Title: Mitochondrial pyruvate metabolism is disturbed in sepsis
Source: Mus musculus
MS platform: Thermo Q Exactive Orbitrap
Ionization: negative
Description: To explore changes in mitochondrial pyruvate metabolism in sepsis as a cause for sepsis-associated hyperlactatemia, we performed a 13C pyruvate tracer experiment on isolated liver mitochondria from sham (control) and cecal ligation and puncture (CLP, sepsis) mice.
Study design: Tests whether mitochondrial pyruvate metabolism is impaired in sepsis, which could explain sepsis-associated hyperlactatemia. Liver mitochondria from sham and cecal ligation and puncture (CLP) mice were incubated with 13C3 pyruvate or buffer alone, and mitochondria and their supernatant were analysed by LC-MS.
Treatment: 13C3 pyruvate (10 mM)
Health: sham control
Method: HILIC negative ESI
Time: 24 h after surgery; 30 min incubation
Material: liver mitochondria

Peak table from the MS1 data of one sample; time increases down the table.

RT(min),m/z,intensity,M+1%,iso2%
5.41,206.049,7.7e5,-,-
5.41,371.007,4.9e5,-,-
5.42,140.108,1.5e6,-,-
5.42,208.052,8.6e5,-,-
5.42,579.282,6.6e5,-,-
5.43,134.894,9.8e5,-,-
5.43,533.077,8.7e5,-,-
5.44,208.070,5.9e6,-,-
5.44,208.073,2.5e6,-,-
5.44,119.035,2.2e6,-,-
5.44,122.025,1.7e6,-,-
5.44,89.024,1.3e6,-,-
5.44,90.019,1.1e6,-,-
5.45,161.045,4.8e6,-,-
5.45,116.928,3.6e6,-,-
5.45,131.035,1.4e6,-,-
5.45,417.121,6.0e5,-,-
5.47,208.059,1.0e7,-,-
5.47,211.063,2.9e6,-,-
5.47,113.024,2.2e6,-,-
5.47,155.002,1.9e6,-,-
5.47,140.108,1.7e6,-,-
5.47,115.921,1.2e6,-,-
5.48,208.069,6.7e6,9,28
5.50,306.040,1.7e6,-,-
5.50,93.972,6.1e5,-,-
5.52,79.957,1.1e7,-,-
5.52,211.071,5.0e5,-,-
5.53,618.346,7.5e5,-,-
5.54,155.002,1.9e6,-,-
5.55,164.071,1.0e6,-,-
5.55,208.033,6.6e5,-,-
5.55,208.076,5.7e5,-,-
5.58,79.957,9.5e6,-,-
5.60,578.278,2.7e6,-,-
5.60,357.999,8.6e5,-,-
5.61,234.975,9.1e6,-,-
5.61,235.973,7.8e6,-,-
5.63,208.060,7.0e6,-,-
5.63,290.066,6.0e6,-,-
